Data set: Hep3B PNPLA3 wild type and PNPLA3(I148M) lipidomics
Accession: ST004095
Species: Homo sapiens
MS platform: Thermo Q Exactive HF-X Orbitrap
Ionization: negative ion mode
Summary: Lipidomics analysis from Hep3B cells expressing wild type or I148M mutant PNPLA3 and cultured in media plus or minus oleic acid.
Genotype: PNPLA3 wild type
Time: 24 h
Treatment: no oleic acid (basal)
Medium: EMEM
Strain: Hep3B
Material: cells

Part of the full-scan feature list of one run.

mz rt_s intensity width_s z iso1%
522.9144 1188 5.9e4 16 - -
277.1445 1188 4.4e4 36 - -
214.3813 1190 4.5e4 6 - -
738.5824 1191 4.9e4 25 - -
762.6009 1191 1.3e5 25 1 59
794.6322 1191 6.1e4 20 - -
860.5904 1192 6.8e4 10 - -
720.5894 1192 4.1e4 9 1 69
805.5795 1192 4.0e4 26 - -
239.1287 1194 5.4e4 29 - -
296.8925 1194 5.1e4 35 - -
1493.9641 1194 4.3e4 11 - -
593.5879 1195 1.8e5 111 - -
369.9647 1195 4.5e4 10 - -
248.9366 1195 4.0e4 4 - -
1430.0092 1197 2.2e5 12 1 96
521.9130 1197 2.0e5 30 - -
1457.0287 1197 1.1e5 15 - -
443.0618 1197 5.3e4 11 - -
1012.8746 1197 5.1e4 27 - -
928.8348 1197 4.7e4 10 1 49
672.8594 1197 4.4e4 26 - -
1377.9788 1198 8.3e4 10 1 93
248.9699 1198 7.7e4 5 - -
248.9405 1198 7.1e4 11 - -
248.9844 1198 6.9e4 5 - -
608.6070 1198 6.1e4 88 - -
624.8683 1198 5.8e4 19 - -
248.9317 1198 5.5e4 12 - -
404.9294 1198 5.2e4 6 - -
464.9544 1198 5.1e4 6 - -
469.9130 1198 4.7e4 29 - -
572.9241 1198 4.5e4 19 - -
330.9935 1198 4.4e4 7 - -
876.8037 1198 4.4e4 5 - -
367.9606 1199 5.3e4 32 - -
273.9804 1199 5.1e4 30 - -
274.9766 1199 1.7e5 35 - -
850.7868 1199 7.3e4 4 - -
695.6547 1199 4.9e4 41 - -
1458.0316 1201 5.1e4 15 - -
793.6291 1203 1.5e5 10 - -
797.6026 1204 1.9e5 9 1 53
859.5879 1204 9.6e4 9 - -
742.6322 1204 4.0e4 24 - -
639.5927 1205 9.4e4 31 - -
769.5710 1205 5.0e4 6 - -
843.5929 1205 4.1e4 6 1 68
724.8731 1206 4.7e4 24 - -
504.9363 1207 2.2e5 29 - -
656.8853 1207 1.4e5 27 - -
510.8814 1207 8.0e4 34 - -
410.9514 1207 4.1e4 28 - -
542.4861 1207 3.9e4 29 - -
306.9190 1208 1.6e5 6 - -
536.8838 1208 1.5e5 34 - -
214.3801 1208 8.8e4 7 - -
556.8807 1208 7.8e4 6 - -
231.9851 1208 4.7e4 7 - -
298.9574 1208 3.9e4 7 - -
916.8336 1208 3.9e4 6 - -
378.9183 1209 3.7e5 5 - -
248.8882 1209 2.5e5 9 - -
248.9845 1209 9.0e4 4 - -
386.9396 1209 6.9e4 37 - -
435.8937 1209 5.6e4 7 - -
761.6046 1209 5.3e4 9 - -
392.9560 1209 4.2e4 7 - -
394.8919 1209 4.2e4 8 - -
1449.9750 1209 4.0e4 8 - -
266.9323 1210 6.4e4 5 - -
925.7506 1210 5.9e4 5 - -
678.6854 1210 4.4e4 43 - -
830.5915 1210 3.9e4 12 - -
356.1438 1211 4.5e4 8 - -
224.9987 1211 4.0e4 17 - -
226.9655 1212 2.9e5 12 1 16
336.9414 1212 9.1e4 14 - -
856.7632 1212 7.4e4 4 - -
207.1022 1212 4.9e4 10 - -
268.9542 1212 4.6e4 22 - -
215.1284 1212 4.4e4 101 - -
904.8331 1212 4.2e4 5 - -
404.9290 1213 1.1e5 13 1 23
225.0072 1213 9.0e4 8 - -
865.7059 1213 4.2e4 5 - -
805.5804 1213 4.1e4 11 - -
239.0922 1214 7.7e4 176 - -
215.0045 1214 6.5e4 8 - -
299.0261 1214 4.7e4 12 - -
257.0518 1214 4.3e4 8 - -
207.0883 1215 6.3e4 27 - -
927.7656 1216 1.3e5 5 1 64
902.8148 1216 3.9e4 8 - -
429.1506 1216 5.5e4 11 - -
371.9009 1216 4.5e4 20 - -
362.9410 1217 1.5e5 14 - -
359.0707 1217 7.3e4 33 - -
357.0111 1217 6.7e4 8 - -
328.9802 1217 4.1e4 33 - -
291.0334 1217 4.0e4 17 - -
250.9642 1218 3.7e5 27 - -
267.0099 1218 2.1e5 26 - -
204.9699 1218 1.8e5 25 - -
334.9971 1219 1.9e5 25 - -
250.1082 1219 1.1e5 8 - -
247.8200 1219 9.8e4 7 - -
396.9672 1219 6.3e4 6 - -
243.9466 1219 4.8e4 18 - -
300.9018 1219 4.4e4 8 - -
387.1022 1219 4.1e4 29 - -
248.9360 1220 9.6e4 26 - -
248.9885 1220 8.4e4 15 - -
308.9160 1220 7.7e4 22 - -
1432.0243 1220 6.2e4 12 - -
773.6416 1220 4.1e4 13 - -
520.8868 1220 4.0e4 3 - -
582.8803 1221 6.4e4 19 - -
1012.8743 1221 5.0e4 21 - -
392.9560 1221 4.6e4 19 - -
274.9765 1222 1.8e5 21 - -
367.9605 1222 6.0e4 21 - -
457.0775 1222 5.2e4 19 - -
672.8591 1222 5.0e4 6 - -
538.9594 1223 1.0e5 22 - -
578.8688 1223 7.3e4 6 - -
206.9420 1223 4.3e4 24 - -
956.8634 1223 4.1e4 5 - -
583.5302 1224 2.0e5 24 - -
528.4697 1224 1.4e5 22 - -
607.6036 1224 1.4e5 106 - -
737.5806 1224 6.0e4 19 1 53
511.4732 1224 5.3e4 24 - -
273.9803 1224 4.9e4 19 - -
443.0617 1224 4.7e4 18 - -
352.9878 1224 4.7e4 20 - -
798.6051 1224 4.1e4 7 - -
1456.0214 1224 4.1e4 10 - -
504.9363 1225 3.1e5 20 - -
499.4352 1225 2.3e5 24 - -
611.5613 1225 1.5e5 24 1 49
202.9391 1225 5.8e4 24 - -
471.4039 1225 5.5e4 24 - -
640.5952 1225 5.0e4 22 - -
748.6190 1225 4.8e4 21 - -
504.8648 1225 4.7e4 18 - -
763.6047 1225 4.3e4 6 - -
248.8911 1225 1.8e5 5 - -
333.9379 1225 9.0e4 21 - -
1406.0066 1225 6.7e4 13 1 63
285.0314 1225 6.1e4 21 - -
248.7128 1225 4.7e4 21 - -
400.9090 1226 1.6e5 22 - -
401.9254 1226 7.1e4 21 - -
464.9546 1226 5.9e4 16 - -
376.9036 1226 5.4e4 21 - -
532.9421 1226 5.1e4 19 - -
436.8768 1226 4.9e4 21 - -
249.2049 1226 4.2e4 20 - -
460.9431 1226 4.2e4 17 - -
470.9719 1227 1.2e5 21 - -
468.8963 1227 1.1e5 21 - -
248.9695 1227 1.1e5 26 1 24
436.9491 1227 8.7e4 21 - -
231.9852 1227 5.3e4 18 - -
369.9647 1227 5.2e4 14 - -
1433.0274 1227 4.9e4 17 - -
394.8918 1227 4.1e4 16 - -
249.0313 1228 2.3e5 23 - -
248.9797 1228 1.1e5 25 - -
248.9843 1228 8.1e4 7 - -
248.9931 1228 7.6e4 16 - -
240.9284 1228 4.5e4 22 - -
904.8340 1228 4.1e4 9 - -
248.9480 1229 2.6e5 16 - -
446.9056 1229 2.0e5 22 - -
536.8838 1229 1.8e5 21 - -
332.9218 1229 1.4e5 25 - -
649.6503 1229 1.1e5 26 - -
330.9934 1229 5.7e4 25 - -
368.8893 1229 5.6e4 21 - -
430.9286 1229 5.5e4 23 - -
265.9506 1229 4.7e4 22 - -
275.0764 1229 4.0e4 24 - -
306.9189 1230 2.1e5 22 - -
402.9844 1230 1.8e5 22 1 12
238.9315 1230 1.7e5 24 - -
374.9065 1230 1.6e5 21 - -
556.5012 1230 1.1e5 24 1 20
214.3772 1230 9.0e4 27 - -
500.4385 1230 8.7e4 24 - -
430.0690 1230 7.8e4 25 - -
569.5145 1230 6.7e4 21 1 38
453.9257 1230 6.2e4 25 - -
407.1686 1230 6.0e4 25 - -
472.9168 1230 5.4e4 22 - -
520.8869 1230 4.3e4 9 - -
248.8857 1231 1.9e5 17 - -
514.8930 1231 1.4e5 21 - -
636.6380 1231 6.7e4 21 - -
249.0380 1231 5.5e4 11 - -
239.1287 1231 4.5e4 12 - -
621.6191 1232 1.4e5 125 1 50
639.5928 1232 1.0e5 23 - -
410.9512 1232 5.4e4 17 - -
469.9129 1232 4.9e4 9 - -
503.9354 1232 4.4e4 16 - -
444.8910 1232 4.0e4 17 - -
588.8975 1233 1.8e5 11 - -
735.5815 1233 1.5e5 20 1 51
510.8813 1233 8.6e4 10 - -
762.6017 1233 8.5e4 11 - -
584.5326 1233 8.2e4 21 - -
793.6288 1233 7.8e4 8 1 50
296.8922 1233 5.5e4 20 - -
473.2822 1233 5.2e4 22 - -
674.9346 1233 5.0e4 8 - -
724.8722 1233 4.4e4 9 - -
656.8850 1234 1.6e5 20 - -
797.6022 1234 1.0e5 9 1 50
956.8649 1234 8.3e4 7 1 75
667.6233 1234 8.2e4 22 - -
713.6203 1234 7.3e4 19 - -
672.8594 1234 5.3e4 6 - -
859.5872 1234 5.1e4 17 1 76
715.6130 1234 5.1e4 18 - -
572.9242 1234 4.7e4 18 - -
813.5977 1235 2.2e5 9 1 48
930.8499 1235 9.9e4 8 1 53
609.5582 1235 7.4e4 22 - -
604.8714 1235 6.3e4 11 - -
727.6486 1235 5.4e4 21 - -
719.5861 1235 5.3e4 6 - -
596.9185 1235 4.3e4 5 - -
646.8562 1235 4.2e4 7 - -
442.8939 1236 1.0e5 21 - -
606.9471 1236 7.2e4 11 - -
624.8678 1236 6.1e4 15 - -
248.9884 1236 6.0e4 12 - -
488.8930 1236 4.5e4 19 - -
958.8801 1237 1.2e5 5 1 80
932.8630 1237 1.0e5 5 1 70
702.5872 1237 9.1e4 16 - -
556.8802 1237 7.6e4 9 - -
280.8984 1237 3.9e4 19 - -
361.1634 1237 3.9e4 10 - -
202.9284 1238 1.7e5 28 - -
248.8911 1239 1.4e5 8 - -
369.3374 1239 3.9e4 19 - -
953.7814 1240 6.7e4 4 1 51
228.9633 1240 5.2e4 22 - -
336.9415 1241 1.0e5 12 - -
893.7377 1241 4.7e4 6 - -
404.9290 1241 1.1e5 13 1 20
257.0517 1241 5.4e4 8 - -
225.0072 1242 1.0e5 9 - -
906.8493 1242 3.9e4 4 - -
215.0046 1243 7.8e4 8 - -
211.0971 1243 6.5e4 62 - -
299.0262 1244 4.5e4 10 - -
217.0001 1244 4.3e4 8 - -
248.9720 1245 3.2e5 4 - -
242.1760 1245 7.2e4 15 - -
867.7223 1245 5.9e4 5 1 61
955.7969 1245 4.6e4 4 1 65
268.9542 1245 4.1e4 14 - -
851.7347 1246 3.1e5 4 1 58
224.9987 1247 4.0e4 14 - -
248.9886 1248 7.8e4 10 - -
429.1504 1248 5.9e4 5 - -
645.1503 1248 5.1e4 32 - -
317.9511 1249 9.4e4 15 1 33
271.2281 1249 5.5e4 57 - -
394.8916 1249 4.8e4 13 - -
387.1022 1249 4.4e4 11 - -
378.9183 1250 3.4e5 13 - -
248.8849 1250 2.2e5 13 - -
446.9055 1250 2.0e5 15 - -
400.9091 1250 1.8e5 21 - -
635.6349 1250 1.3e5 26 - -
248.9797 1250 1.2e5 14 - -
248.9925 1250 9.6e4 15 - -
248.9359 1250 8.8e4 8 - -
522.9143 1250 7.3e4 19 - -
396.9674 1250 6.0e4 12 - -
357.0110 1250 5.5e4 15 - -
297.0589 1250 5.3e4 22 - -
324.9683 1250 4.3e4 14 - -
300.9018 1250 3.9e4 14 - -
385.9387 1250 2.9e5 21 - -
436.9492 1250 1.0e5 20 - -
584.5328 1250 8.9e4 22 - -
308.9160 1250 7.0e4 15 - -
597.5459 1250 4.8e4 20 - -
299.2591 1250 4.6e4 126 - -
663.6659 1251 9.7e4 52 - -
248.9269 1251 5.6e4 12 - -
464.9548 1251 5.6e4 6 - -
556.8807 1251 5.6e4 13 - -
376.9036 1251 5.5e4 21 - -
392.9560 1251 5.4e4 19 - -
240.9284 1251 5.3e4 14 - -
368.8893 1251 5.2e4 14 - -
498.9163 1251 4.4e4 12 - -
514.8930 1252 1.3e5 20 - -
472.9168 1252 4.6e4 15 - -
401.9254 1253 8.5e4 19 - -
248.9316 1253 6.1e4 31 - -
430.9282 1253 4.8e4 21 - -
460.9432 1253 4.2e4 17 - -
306.9189 1254 1.8e5 15 - -
582.8805 1254 6.8e4 18 - -
587.4714 1254 4.5e4 49 - -
932.8662 1255 1.2e5 4 1 49
556.5016 1255 1.2e5 23 - -
348.9539 1255 9.2e4 18 - -
386.9395 1255 7.6e4 15 - -
505.9396 1255 4.4e4 17 - -
300.9748 1256 1.9e5 198 - -
332.9219 1256 1.7e5 15 - -
538.9592 1256 1.2e5 20 - -
649.5072 1256 4.1e4 22 - -
402.9846 1257 1.8e5 16 - -
470.9720 1257 1.4e5 20 - -
500.4384 1257 1.1e5 24 - -
247.8200 1257 9.4e4 18 - -
513.4512 1257 9.3e4 24 - -
469.9131 1257 6.3e4 13 - -
569.5142 1257 6.0e4 24 - -
280.8985 1257 4.6e4 17 - -
583.5303 1258 2.1e5 24 - -
250.1082 1258 1.1e5 18 - -
249.0369 1258 1.0e5 12 - -
333.9378 1258 8.5e4 15 - -
510.8811 1258 8.1e4 17 - -
410.9514 1258 6.5e4 18 - -
650.6540 1258 6.3e4 36 - -
367.9605 1258 5.6e4 21 - -
231.9852 1258 5.4e4 14 - -
488.8933 1258 4.6e4 13 - -
668.6266 1258 4.5e4 23 - -
504.9364 1258 3.3e5 19 - -
374.9065 1258 1.7e5 19 - -
468.8962 1258 1.2e5 20 - -
285.0315 1258 5.1e4 21 - -
457.0777 1258 4.7e4 14 - -
536.8839 1259 2.1e5 20 - -
656.8851 1259 1.7e5 19 - -
611.5617 1259 1.4e5 24 - -
606.9472 1259 7.3e4 17 - -
296.8921 1259 5.7e4 20 - -
640.5950 1259 5.2e4 16 - -
471.4040 1259 5.0e4 26 - -
442.8939 1260 1.2e5 19 - -
736.5850 1260 9.2e4 18 - -
273.9803 1260 5.3e4 14 - -
723.6857 1260 5.0e4 21 - -
672.8594 1260 4.9e4 7 - -
624.8676 1260 4.3e4 16 - -
444.8910 1260 4.1e4 17 - -
588.8975 1261 1.9e5 17 1 9
604.8716 1261 6.2e4 15 - -
578.8687 1261 6.0e4 8 - -
364.8787 1261 5.3e4 14 - -
443.0618 1261 4.5e4 16 - -
958.8806 1262 1.3e5 5 1 87
762.6011 1262 1.2e5 9 1 46
793.6291 1262 1.1e5 7 1 52
612.5639 1262 6.7e4 23 - -
715.6132 1262 5.3e4 17 - -
674.9344 1262 5.3e4 16 - -
650.8684 1262 4.4e4 14 - -
813.5976 1263 3.1e5 9 1 54
797.6029 1263 1.7e5 6 1 53
735.5816 1263 1.7e5 18 - -
859.5878 1263 8.1e4 5 1 51
719.5864 1263 6.8e4 5 1 55
646.8567 1263 4.5e4 17 - -
737.5803 1264 7.1e4 18 1 64
572.9245 1264 6.1e4 12 - -
485.4197 1265 8.3e4 25 - -
274.9765 1266 2.1e5 20 - -
639.5927 1266 1.1e5 23 - -
312.1719 1266 4.6e4 17 - -
352.9878 1266 4.2e4 17 - -
932.8641 1266 1.6e5 4 1 54
265.9506 1266 7.8e4 3 - -
541.4832 1266 7.6e4 23 - -
371.9009 1266 4.5e4 19 - -
506.9815 1266 4.3e4 43 - -
204.9699 1267 1.9e5 6 - -
957.8121 1267 1.1e5 4 1 39
214.3797 1267 8.0e4 7 - -
695.6546 1267 6.2e4 4 - -
247.8123 1267 3.9e4 14 - -
387.1023 1268 4.7e4 22 - -
362.9411 1269 1.1e5 14 1 20
960.8952 1269 8.9e4 6 1 68
226.9657 1271 2.0e5 13 - -
404.9291 1271 7.7e4 15 - -
